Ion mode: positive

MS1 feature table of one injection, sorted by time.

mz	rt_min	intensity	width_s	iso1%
229.142	7.37	5.8e3	11	-
225.911	7.38	8.0e3	10	-
361.235	7.39	1.6e4	18	-
184.986	7.40	8.8e3	19	-
229.139	7.40	6.3e3	8	-
496.340	7.40	1.2e4	4	22
185.115	7.40	6.2e3	30	-
735.415	7.41	2.4e4	3	39
736.417	7.41	8.9e3	3	34
538.385	7.43	1.8e4	3	25
494.352	7.43	7.5e3	2	-
560.376	7.44	7.4e3	4	28
435.180	7.45	9.0e3	5	-
536.406	7.45	6.1e3	4	-
493.320	7.46	2.3e4	2	-
293.224	7.46	1.3e4	4	24
806.562	7.46	8.9e3	4	41
259.170	7.46	5.8e3	2	-
269.227	7.46	5.0e3	3	-
351.217	7.46	2.6e4	3	33
518.360	7.46	2.5e4	3	26
293.228	7.46	1.4e4	3	23
329.576	7.46	1.4e4	2	-
383.167	7.46	1.1e4	3	27
717.412	7.46	6.3e3	3	46
389.181	7.46	5.5e3	3	-
247.167	7.47	5.7e3	4	-
480.346	7.47	1.8e4	4	25
305.247	7.48	1.8e4	4	20
562.422	7.48	7.3e3	4	32
679.416	7.49	7.7e3	3	38
229.142	7.49	6.2e3	3	-
256.263	7.50	1.8e4	4	-
217.104	7.50	7.8e3	20	-
225.914	7.50	5.6e3	2	-
280.098	7.51	9.8e3	6	-
241.882	7.51	9.5e3	1	-
310.309	7.51	7.2e3	6	-
77.038	7.51	6.2e3	1	-
149.082	7.51	5.9e3	28	-
472.358	7.51	5.1e3	20	26
142.983	7.52	5.2e3	2	-
215.093	7.52	5.0e3	71	-
343.286	7.53	7.6e3	13	-
378.297	7.53	6.5e3	9	-
381.298	7.53	5.9e3	3	-
219.210	7.54	2.4e4	3	17
352.177	7.54	2.0e4	3	22
311.151	7.54	1.8e4	3	29
334.204	7.54	7.7e3	3	20
293.178	7.54	5.8e3	3	-
318.224	7.54	6.4e3	4	35
484.436	7.55	1.3e4	3	32
255.232	7.55	7.6e3	3	-
735.670	7.55	1.9e4	3	-
742.775	7.55	8.1e3	2	-
796.541	7.55	7.7e3	3	49
455.181	7.56	3.0e4	3	24
368.199	7.56	2.7e4	3	42
714.737	7.56	2.7e4	2	12
473.416	7.56	2.1e4	2	6
377.185	7.56	1.8e4	2	44
159.076	7.56	1.8e4	3	-
510.450	7.56	1.3e4	3	30
753.360	7.56	1.0e4	2	37
378.184	7.56	8.6e3	3	49
529.253	7.56	7.5e3	3	35
360.211	7.56	7.2e3	2	61
721.218	7.56	3.0e4	1	-
804.396	7.56	1.3e4	3	45
787.404	7.57	5.5e3	3	40
757.373	7.58	7.2e3	3	36
633.518	7.58	6.9e3	3	41
171.117	7.58	6.0e3	3	-
221.154	7.58	5.7e4	3	13
733.379	7.58	3.7e4	3	39
235.169	7.58	3.0e4	3	20
327.217	7.58	2.7e4	4	33
259.170	7.58	2.6e4	3	20
717.678	7.58	2.6e4	2	12
118.066	7.58	2.5e4	43	-
359.165	7.58	2.2e4	4	20
627.533	7.58	1.8e4	31	42
207.138	7.58	1.5e4	3	13
687.387	7.58	1.5e4	3	44
605.548	7.58	1.3e4	35	38
766.565	7.58	1.0e4	3	33
245.224	7.58	9.5e3	3	-
128.062	7.58	8.8e3	3	-
727.562	7.58	8.6e3	3	-
411.181	7.58	8.2e3	5	23
577.519	7.58	7.8e3	30	39
203.180	7.58	7.7e3	3	-
184.073	7.58	7.6e3	55	-
724.518	7.58	7.3e3	41	-
115.055	7.58	7.0e3	4	-
249.185	7.58	6.8e3	3	-
131.086	7.58	6.7e3	3	-
209.154	7.58	6.3e3	3	-
739.396	7.58	5.9e3	3	-
